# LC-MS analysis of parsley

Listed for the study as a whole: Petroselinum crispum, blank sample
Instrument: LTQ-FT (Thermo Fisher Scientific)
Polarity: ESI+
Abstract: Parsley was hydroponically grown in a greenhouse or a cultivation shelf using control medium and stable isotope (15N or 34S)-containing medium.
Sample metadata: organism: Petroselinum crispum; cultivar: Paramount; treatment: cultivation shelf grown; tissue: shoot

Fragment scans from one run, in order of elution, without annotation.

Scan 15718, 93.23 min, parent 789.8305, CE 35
284.896 (7), 417.450 (11), 450.510 (10), 511.290 (8), 518.201 (7), 547.643 (8), 559.528 (8), 560.643 (9), 589.255 (8), 591.786 (8), 599.746 (7), 617.646 (8), 627.328 (13), 631.449 (11), 689.443 (10), 725.560 (10), 727.581 (11), 729.541 (10), 745.236 (15), 757.379 (7), 771.362 (100), 772.369 (15)

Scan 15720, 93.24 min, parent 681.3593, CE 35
286.281 (10), 301.151 (100), 309.318 (3), 342.972 (3), 351.025 (5), 427.241 (3), 463.189 (9), 486.480 (3), 505.235 (5), 509.381 (6), 549.119 (58), 593.571 (5), 595.069 (4), 605.539 (3), 619.961 (3), 620.784 (5), 621.511 (3), 623.440 (5), 637.498 (5), 645.650 (6), 662.424 (13), 663.342 (15)

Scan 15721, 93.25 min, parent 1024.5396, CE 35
315.240 (2), 660.384 (3), 678.437 (20), 696.509 (45), 714.779 (6), 743.579 (2), 842.085 (12), 842.708 (32), 860.429 (85), 865.697 (4), 878.450 (31), 910.703 (2), 911.993 (3), 951.709 (2), 987.806 (3), 988.819 (2), 1006.517 (100)

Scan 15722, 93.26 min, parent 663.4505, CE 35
253.215 (2), 271.309 (2), 282.958 (2), 363.329 (2), 463.417 (4), 464.326 (3), 471.446 (3), 491.472 (3), 495.483 (2), 518.885 (2), 537.302 (2), 551.325 (36), 607.403 (100), 644.891 (12), 645.507 (16), 646.153 (4)

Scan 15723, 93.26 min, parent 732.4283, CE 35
408.327 (27), 418.317 (20), 421.102 (19), 441.472 (16), 453.344 (88), 454.402 (49), 491.501 (17), 517.555 (25), 519.347 (47), 520.329 (35), 570.607 (17), 600.244 (15), 658.708 (14), 671.697 (18), 673.624 (22), 674.894 (17), 685.530 (42), 696.412 (17), 713.682 (100), 714.641 (51), 715.549 (18), 723.679 (23)

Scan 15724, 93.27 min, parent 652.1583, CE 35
271.082 (100), 272.152 (15), 403.037 (2), 433.184 (4), 475.195 (3), 519.150 (68), 520.157 (18), 565.152 (4), 633.441 (6), 634.728 (2)

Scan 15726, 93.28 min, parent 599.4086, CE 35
209.182 (7), 221.163 (35), 233.285 (6), 246.998 (9), 281.138 (6), 299.155 (7), 313.374 (7), 317.104 (6), 364.284 (11), 365.273 (6), 377.187 (7), 391.309 (24), 401.336 (6), 415.427 (7), 419.410 (10), 441.172 (7), 493.442 (10), 507.476 (100), 539.207 (6), 563.378 (14), 580.921 (41), 581.526 (93)

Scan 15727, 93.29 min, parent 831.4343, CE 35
415.458 (8), 507.354 (11), 519.532 (13), 553.491 (8), 567.484 (7), 648.779 (11), 659.555 (8), 666.554 (51), 667.932 (7), 691.636 (9), 735.325 (10), 745.659 (9), 757.402 (10), 766.367 (8), 767.253 (9), 769.605 (11), 771.798 (9), 786.346 (10), 795.267 (16), 799.529 (8), 812.516 (100), 813.500 (49)

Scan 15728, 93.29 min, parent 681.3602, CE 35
247.917 (4), 258.108 (4), 286.075 (12), 301.141 (100), 367.749 (4), 397.719 (3), 424.368 (3), 463.295 (3), 483.724 (3), 491.398 (4), 505.288 (4), 509.286 (12), 531.080 (4), 549.130 (50), 552.390 (3), 595.115 (7), 620.879 (6), 623.574 (3), 635.319 (3), 637.482 (4), 662.551 (10), 663.450 (17)

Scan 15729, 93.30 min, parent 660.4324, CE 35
309.121 (8), 445.334 (12), 447.464 (8), 463.328 (24), 487.205 (9), 488.533 (16), 498.590 (9), 503.394 (11), 509.199 (8), 519.718 (22), 549.425 (12), 556.379 (8), 588.444 (11), 589.545 (11), 592.475 (10), 599.889 (9), 601.513 (28), 617.454 (13), 629.629 (14), 641.525 (39), 642.425 (100), 643.310 (21)

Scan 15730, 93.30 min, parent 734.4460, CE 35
325.204 (17), 421.335 (33), 437.421 (30), 491.418 (21), 519.512 (39), 520.530 (32), 526.555 (32), 545.122 (20), 546.530 (32), 561.289 (44), 562.357 (18), 589.709 (18), 599.510 (64), 601.563 (22), 607.406 (31), 620.521 (19), 633.373 (19), 688.365 (22), 705.821 (21), 707.565 (28), 715.665 (100), 716.627 (66)

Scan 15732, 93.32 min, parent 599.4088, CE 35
203.122 (6), 207.066 (6), 221.064 (28), 293.281 (7), 299.257 (8), 361.443 (8), 364.388 (9), 365.234 (5), 373.364 (7), 377.404 (9), 391.295 (11), 393.266 (6), 425.180 (5), 441.426 (10), 493.541 (6), 507.494 (92), 525.196 (8), 541.340 (8), 543.483 (7), 563.523 (10), 567.283 (6), 581.392 (100)

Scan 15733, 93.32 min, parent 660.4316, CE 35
313.100 (14), 390.156 (11), 463.269 (12), 493.289 (19), 497.209 (10), 519.616 (33), 522.727 (14), 530.478 (10), 544.629 (22), 553.472 (24), 571.423 (15), 599.566 (12), 601.480 (25), 602.554 (25), 613.368 (10), 619.349 (11), 623.449 (10), 625.161 (12), 636.683 (15), 641.551 (52), 642.578 (100), 643.803 (11)

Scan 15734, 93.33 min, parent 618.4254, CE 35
221.125 (14), 255.292 (15), 307.051 (23), 383.412 (13), 391.344 (11), 409.388 (10), 414.439 (11), 419.404 (25), 445.259 (26), 447.068 (11), 490.539 (10), 525.375 (20), 526.461 (12), 559.547 (10), 560.696 (13), 561.649 (16), 571.311 (14), 581.391 (21), 582.476 (44), 599.520 (100), 600.444 (73), 601.415 (50)

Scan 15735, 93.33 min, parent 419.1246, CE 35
165.178 (13), 191.008 (11), 209.254 (9), 229.011 (9), 277.129 (9), 285.199 (18), 317.276 (41), 331.267 (14), 335.384 (19), 345.197 (17), 355.269 (9), 359.284 (13), 360.846 (12), 369.138 (9), 373.386 (10), 377.237 (12), 383.364 (13), 385.308 (10), 387.085 (12), 391.367 (12), 400.382 (61), 401.257 (100)

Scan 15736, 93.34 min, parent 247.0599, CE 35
217.049 (4), 232.048 (100)

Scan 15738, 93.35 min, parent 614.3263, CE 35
227.169 (92), 237.253 (10), 335.330 (10), 354.826 (9), 359.104 (11), 396.312 (15), 397.417 (15), 483.401 (9), 509.540 (13), 520.629 (10), 526.662 (11), 539.609 (15), 553.494 (23), 558.383 (13), 568.563 (10), 569.572 (13), 577.490 (12), 581.764 (9), 583.541 (15), 595.340 (100), 596.317 (55), 597.293 (58)

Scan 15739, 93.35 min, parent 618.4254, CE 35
221.155 (22), 254.998 (12), 271.161 (12), 277.157 (13), 299.370 (13), 307.120 (23), 409.299 (11), 419.288 (39), 427.229 (11), 431.469 (16), 517.606 (11), 525.545 (23), 541.426 (11), 559.425 (15), 560.831 (12), 564.668 (11), 571.608 (11), 581.647 (38), 582.592 (24), 599.475 (100), 600.510 (79), 601.351 (97)

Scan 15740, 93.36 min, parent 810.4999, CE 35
289.333 (6), 291.322 (9), 335.057 (6), 496.660 (8), 508.436 (10), 529.355 (9), 549.394 (9), 553.463 (7), 572.404 (8), 573.668 (7), 619.419 (7), 664.837 (13), 667.547 (9), 668.353 (18), 705.495 (10), 712.893 (9), 749.521 (10), 763.922 (8), 764.528 (9), 791.824 (18), 792.861 (25), 793.529 (100)

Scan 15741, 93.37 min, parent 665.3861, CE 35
413.296 (21), 493.418 (100), 552.375 (5), 607.351 (2), 608.372 (19), 609.396 (4), 646.652 (3), 647.481 (5)

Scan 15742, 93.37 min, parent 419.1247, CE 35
228.848 (9), 265.229 (9), 271.238 (9), 285.017 (9), 303.232 (12), 305.251 (13), 317.245 (24), 331.321 (10), 335.221 (14), 341.785 (17), 345.248 (16), 347.354 (10), 359.128 (13), 363.153 (13), 373.378 (11), 374.753 (11), 377.390 (16), 383.225 (17), 385.339 (15), 387.290 (15), 400.372 (65), 401.305 (100)

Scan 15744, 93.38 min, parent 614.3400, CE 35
227.230 (100), 283.302 (10), 307.319 (8), 345.157 (12), 396.324 (15), 397.312 (12), 423.414 (10), 441.239 (10), 509.494 (9), 510.367 (9), 521.549 (10), 525.255 (10), 534.711 (10), 553.332 (26), 555.327 (16), 567.646 (23), 569.444 (9), 577.674 (12), 578.534 (8), 595.478 (66), 596.490 (60), 597.322 (62)

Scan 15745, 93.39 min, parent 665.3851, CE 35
413.278 (22), 493.354 (100), 551.402 (2), 552.467 (6), 607.346 (4), 608.392 (14), 647.425 (2)

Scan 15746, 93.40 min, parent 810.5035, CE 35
297.325 (7), 335.229 (12), 346.261 (8), 363.348 (17), 385.027 (6), 404.488 (9), 441.180 (9), 509.477 (8), 516.280 (6), 595.362 (7), 613.519 (20), 617.695 (8), 642.937 (7), 652.326 (7), 666.815 (6), 701.456 (9), 705.337 (6), 736.476 (7), 778.736 (10), 791.395 (20), 792.409 (20), 793.468 (100)

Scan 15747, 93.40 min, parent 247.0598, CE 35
217.082 (3), 232.008 (100)

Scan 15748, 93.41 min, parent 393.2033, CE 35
155.057 (27), 221.269 (12), 236.280 (29), 237.088 (9), 238.946 (10), 250.224 (31), 265.228 (11), 279.220 (9), 281.290 (13), 305.314 (11), 333.175 (39), 335.275 (34), 349.231 (15), 352.281 (9), 356.984 (19), 363.189 (8), 365.387 (15), 374.685 (65), 375.417 (100), 376.408 (13), 378.137 (45), 378.765 (10)

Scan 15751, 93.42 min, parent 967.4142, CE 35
455.749 (37), 457.342 (27), 489.500 (36), 521.513 (30), 655.423 (24), 670.596 (36), 671.366 (31), 681.142 (43), 683.649 (35), 684.607 (46), 698.974 (24), 707.348 (30), 739.574 (34), 776.515 (28), 851.160 (40), 855.526 (24), 907.898 (31), 920.618 (25), 922.857 (24), 930.804 (71), 948.643 (97), 949.908 (100)

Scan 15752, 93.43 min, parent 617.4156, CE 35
220.990 (19), 307.043 (32), 335.395 (8), 352.866 (22), 409.345 (22), 425.151 (11), 427.212 (9), 431.232 (15), 489.346 (9), 524.484 (9), 525.472 (25), 557.495 (14), 561.222 (23), 571.339 (9), 573.399 (18), 580.430 (11), 581.454 (13), 582.209 (8), 585.569 (9), 598.917 (100), 599.609 (83), 600.588 (8)

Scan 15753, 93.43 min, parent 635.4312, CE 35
295.161 (7), 393.364 (8), 402.976 (9), 405.206 (8), 427.361 (7), 443.275 (18), 490.789 (11), 494.555 (10), 505.326 (7), 547.486 (10), 557.443 (7), 570.672 (7), 573.332 (7), 575.406 (26), 576.435 (13), 582.410 (8), 585.983 (8), 589.528 (31), 591.234 (15), 599.044 (22), 616.435 (85), 617.537 (100)

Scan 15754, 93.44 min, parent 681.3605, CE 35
287.024 (31), 301.175 (79), 302.159 (75), 347.682 (16), 449.279 (17), 462.932 (18), 464.268 (16), 479.581 (18), 493.296 (17), 509.250 (66), 510.524 (24), 532.135 (17), 549.450 (20), 550.253 (71), 583.512 (24), 596.226 (16), 621.400 (22), 622.459 (42), 623.876 (35), 645.384 (17), 663.647 (100), 664.625 (42)

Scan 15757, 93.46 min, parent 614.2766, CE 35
227.244 (62), 241.729 (7), 317.259 (8), 359.131 (7), 397.333 (9), 409.333 (7), 425.256 (8), 437.444 (9), 442.260 (8), 481.421 (7), 503.517 (7), 521.638 (6), 539.566 (7), 553.471 (8), 567.525 (15), 568.760 (9), 577.584 (8), 578.273 (10), 587.305 (9), 595.408 (100), 596.508 (53), 597.362 (49)

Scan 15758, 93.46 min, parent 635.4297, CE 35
309.151 (9), 356.162 (7), 378.367 (8), 385.224 (8), 435.385 (9), 447.368 (10), 463.546 (8), 467.385 (7), 479.580 (10), 493.277 (10), 494.520 (7), 503.518 (8), 561.276 (12), 575.264 (15), 577.573 (12), 581.302 (9), 591.311 (7), 598.615 (20), 599.305 (8), 616.496 (100), 617.492 (70), 618.287 (16)

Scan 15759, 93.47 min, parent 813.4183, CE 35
298.173 (11), 327.318 (13), 491.339 (22), 503.097 (16), 505.444 (13), 521.292 (100), 543.389 (16), 547.499 (11), 549.300 (40), 641.385 (31), 650.556 (14), 651.484 (11), 653.721 (11), 663.516 (19), 715.254 (19), 744.816 (11), 753.066 (15), 759.234 (19), 768.982 (13), 783.620 (12), 794.820 (46), 795.677 (43)

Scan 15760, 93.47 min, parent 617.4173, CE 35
221.161 (8), 225.131 (7), 299.309 (10), 307.107 (27), 311.227 (8), 327.142 (8), 353.024 (12), 355.339 (8), 377.433 (8), 390.683 (7), 395.349 (11), 426.984 (8), 431.444 (14), 441.193 (7), 461.314 (8), 524.411 (10), 525.529 (17), 559.152 (10), 581.526 (10), 598.622 (39), 599.446 (100), 600.401 (11)

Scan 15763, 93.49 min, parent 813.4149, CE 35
337.008 (6), 378.744 (6), 491.671 (12), 505.220 (8), 521.387 (100), 549.384 (32), 558.778 (7), 650.757 (8), 655.301 (6), 658.445 (8), 663.644 (14), 701.572 (7), 703.634 (11), 738.505 (6), 739.782 (7), 753.537 (6), 754.476 (16), 767.576 (7), 777.552 (9), 794.346 (17), 795.472 (71), 796.352 (12)

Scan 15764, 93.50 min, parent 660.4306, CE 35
377.298 (13), 394.332 (12), 417.513 (14), 433.480 (19), 463.391 (17), 465.325 (12), 473.659 (11), 489.563 (12), 493.044 (12), 517.560 (12), 519.272 (37), 520.364 (32), 559.634 (12), 561.409 (17), 575.512 (12), 593.733 (11), 602.930 (14), 608.907 (11), 615.389 (22), 617.470 (17), 642.566 (45), 643.606 (100)

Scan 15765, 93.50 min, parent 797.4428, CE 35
315.216 (2), 505.309 (100), 506.351 (4), 533.367 (47), 534.454 (2), 635.555 (3), 779.080 (2), 779.702 (6)

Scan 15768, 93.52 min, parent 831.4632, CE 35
363.200 (22), 491.469 (22), 535.410 (12), 581.509 (13), 649.050 (19), 651.492 (15), 658.770 (12), 666.554 (55), 667.490 (41), 672.577 (12), 684.865 (14), 691.633 (22), 703.812 (12), 730.450 (12), 745.432 (15), 757.629 (14), 766.698 (16), 771.613 (12), 773.711 (15), 785.256 (18), 812.512 (100), 813.521 (88)

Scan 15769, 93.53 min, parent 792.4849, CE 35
461.513 (22), 464.464 (15), 482.658 (14), 507.526 (30), 543.293 (10), 578.193 (13), 609.119 (21), 629.565 (23), 644.336 (11), 644.956 (10), 658.461 (25), 673.685 (26), 695.179 (14), 698.884 (11), 705.281 (12), 714.896 (12), 735.213 (18), 737.948 (10), 746.644 (19), 748.224 (13), 773.845 (100), 774.485 (80)

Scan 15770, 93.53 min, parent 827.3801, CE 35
271.124 (100), 313.296 (5), 371.117 (3), 379.179 (2), 385.152 (2), 513.286 (2), 515.400 (5), 519.526 (2), 533.303 (3), 553.791 (2), 629.485 (2), 659.458 (2), 677.402 (7), 695.435 (58), 701.207 (2), 755.437 (3), 765.534 (2), 767.534 (3), 783.551 (5), 808.704 (10), 809.614 (12)

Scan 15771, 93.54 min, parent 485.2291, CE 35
199.078 (11), 277.231 (12), 281.089 (12), 303.177 (13), 317.371 (21), 321.209 (16), 323.309 (9), 333.357 (41), 334.174 (12), 335.289 (35), 337.326 (18), 341.189 (10), 392.060 (12), 409.442 (11), 410.894 (16), 436.331 (11), 439.238 (27), 449.519 (21), 452.859 (12), 466.261 (30), 467.308 (100), 468.528 (9)

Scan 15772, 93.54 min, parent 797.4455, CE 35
315.296 (3), 505.323 (100), 506.238 (2), 533.451 (55), 635.618 (4), 778.598 (3), 779.644 (4)

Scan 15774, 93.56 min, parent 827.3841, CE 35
271.115 (100), 313.235 (3), 403.232 (6), 533.217 (2), 616.022 (2), 629.339 (2), 664.478 (4), 665.538 (3), 677.513 (6), 695.415 (65), 700.280 (3), 739.092 (2), 809.096 (4)

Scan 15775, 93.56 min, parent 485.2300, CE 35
191.128 (11), 211.247 (13), 313.259 (11), 315.292 (11), 317.164 (15), 321.333 (12), 333.365 (42), 334.341 (20), 335.272 (32), 337.304 (24), 365.436 (14), 411.485 (12), 417.664 (13), 425.435 (16), 427.387 (14), 440.959 (11), 443.398 (11), 454.353 (12), 455.432 (13), 466.481 (59), 467.347 (100), 468.560 (14)

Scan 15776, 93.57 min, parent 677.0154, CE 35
271.123 (11), 337.236 (10), 392.439 (15), 399.372 (76), 425.280 (17), 448.233 (10), 451.650 (12), 460.236 (13), 463.772 (11), 491.413 (10), 493.438 (55), 519.389 (88), 531.467 (11), 535.476 (100), 583.485 (12), 589.382 (13), 617.687 (12), 640.803 (10), 645.418 (16), 648.440 (13), 658.469 (73), 659.359 (29)

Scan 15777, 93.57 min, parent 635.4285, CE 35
217.136 (8), 327.061 (8), 335.178 (9), 361.321 (8), 411.229 (18), 417.375 (9), 451.388 (12), 463.387 (11), 465.308 (8), 467.403 (13), 490.509 (9), 547.340 (10), 549.219 (8), 569.165 (12), 573.716 (11), 575.850 (15), 589.674 (14), 591.559 (13), 599.461 (12), 617.673 (100), 618.424 (37), 619.513 (15)

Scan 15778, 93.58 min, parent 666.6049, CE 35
309.308 (3), 311.386 (3), 399.304 (2), 413.283 (17), 414.348 (23), 463.491 (3), 493.353 (47), 494.383 (100), 495.396 (7), 527.538 (2), 528.283 (3), 565.773 (3), 606.389 (6), 607.248 (8), 608.272 (2), 609.779 (3), 610.574 (3), 620.484 (5), 630.749 (4), 648.081 (5), 648.701 (20), 649.719 (5)

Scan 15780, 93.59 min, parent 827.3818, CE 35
271.078 (100), 272.172 (12), 313.192 (3), 389.357 (4), 403.204 (3), 677.505 (4), 695.305 (48), 696.441 (22), 809.577 (3), 810.722 (3)

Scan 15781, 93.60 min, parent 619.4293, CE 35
221.167 (18), 225.189 (13), 233.258 (12), 255.278 (14), 261.129 (20), 285.173 (13), 365.311 (19), 383.076 (30), 399.196 (14), 414.411 (16), 419.312 (28), 427.117 (16), 432.380 (18), 490.507 (14), 491.467 (13), 559.759 (14), 560.591 (16), 567.451 (12), 582.491 (60), 583.516 (34), 600.474 (100), 601.449 (71)

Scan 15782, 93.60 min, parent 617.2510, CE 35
195.224 (6), 299.281 (7), 307.153 (7), 349.113 (9), 364.130 (8), 377.405 (7), 391.399 (8), 427.294 (7), 431.511 (20), 506.286 (7), 524.001 (12), 525.697 (7), 557.421 (7), 559.532 (12), 561.461 (9), 571.526 (10), 573.068 (6), 573.747 (7), 575.454 (7), 581.120 (9), 598.517 (47), 599.563 (100)

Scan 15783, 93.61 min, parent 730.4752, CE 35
323.739 (17), 353.159 (20), 422.230 (23), 447.545 (26), 479.388 (16), 487.306 (26), 491.350 (17), 532.382 (37), 541.617 (16), 548.902 (26), 631.596 (22), 645.468 (21), 656.122 (34), 667.482 (28), 677.193 (18), 683.834 (53), 686.991 (30), 698.617 (23), 699.858 (25), 711.625 (100), 712.553 (82), 713.540 (40)

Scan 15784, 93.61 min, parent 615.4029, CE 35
209.216 (6), 221.160 (13), 227.260 (16), 261.148 (12), 335.409 (7), 379.139 (5), 391.037 (6), 409.165 (8), 441.469 (6), 447.690 (7), 457.512 (6), 487.559 (6), 505.368 (7), 523.271 (23), 539.448 (8), 556.706 (12), 557.593 (13), 579.335 (15), 587.246 (6), 596.454 (32), 597.497 (100), 598.425 (11)

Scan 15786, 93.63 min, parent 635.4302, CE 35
227.015 (8), 375.301 (8), 383.314 (9), 403.255 (11), 467.289 (18), 471.427 (13), 495.225 (9), 507.714 (11), 535.344 (10), 547.528 (10), 575.532 (14), 576.663 (24), 577.488 (24), 579.439 (14), 581.447 (8), 599.353 (12), 600.594 (16), 601.550 (8), 617.485 (100), 618.546 (96), 619.560 (10), 622.603 (9)

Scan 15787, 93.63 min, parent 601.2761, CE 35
221.140 (8), 257.272 (7), 262.162 (21), 323.143 (27), 366.288 (7), 367.309 (24), 377.323 (8), 379.315 (12), 391.380 (10), 392.452 (8), 411.311 (100), 421.257 (6), 475.465 (6), 508.460 (27), 529.304 (11), 557.429 (15), 558.375 (35), 559.293 (6), 564.383 (7), 565.299 (7), 582.516 (48), 583.407 (29)

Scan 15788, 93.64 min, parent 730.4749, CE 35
271.045 (21), 387.399 (36), 410.291 (22), 453.487 (18), 472.435 (19), 503.157 (27), 519.302 (22), 529.441 (22), 542.373 (18), 593.493 (19), 596.236 (26), 617.648 (21), 632.233 (26), 642.404 (25), 669.582 (63), 677.695 (18), 685.324 (19), 689.773 (18), 699.513 (18), 711.330 (66), 712.423 (100), 713.388 (23)

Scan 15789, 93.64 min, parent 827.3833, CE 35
271.087 (100), 272.072 (14), 313.129 (4), 403.234 (3), 659.883 (2), 665.355 (3), 677.405 (4), 695.351 (63), 696.295 (31), 809.571 (6), 810.604 (3)

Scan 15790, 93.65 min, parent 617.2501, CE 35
221.163 (10), 225.133 (12), 307.190 (10), 311.087 (7), 353.284 (7), 364.225 (13), 377.406 (7), 379.360 (7), 427.186 (8), 431.379 (22), 445.261 (9), 505.380 (8), 515.272 (8), 524.439 (9), 525.463 (13), 543.497 (7), 559.498 (17), 570.875 (7), 580.436 (7), 581.557 (17), 598.469 (57), 599.447 (100)

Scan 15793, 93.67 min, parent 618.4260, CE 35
221.101 (15), 225.144 (16), 233.168 (16), 237.232 (13), 255.162 (16), 270.265 (14), 271.247 (15), 285.258 (13), 299.306 (14), 322.299 (13), 347.346 (13), 360.257 (12), 365.427 (14), 383.201 (16), 414.362 (24), 432.358 (21), 490.443 (22), 564.405 (12), 582.408 (63), 583.512 (20), 600.469 (100), 601.437 (45)

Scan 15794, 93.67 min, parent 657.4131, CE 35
401.387 (2), 459.390 (4), 493.338 (6), 507.498 (8), 551.422 (13), 565.531 (22), 599.440 (100), 638.541 (4), 639.534 (9)

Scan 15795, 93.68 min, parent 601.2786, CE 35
221.250 (8), 262.027 (14), 323.139 (19), 339.173 (6), 366.292 (7), 367.310 (24), 378.671 (7), 379.340 (6), 391.469 (6), 393.308 (5), 404.152 (7), 411.292 (100), 421.275 (8), 475.235 (7), 508.466 (30), 529.378 (13), 557.257 (18), 558.239 (56), 564.502 (8), 565.337 (5), 582.494 (45), 583.429 (29)
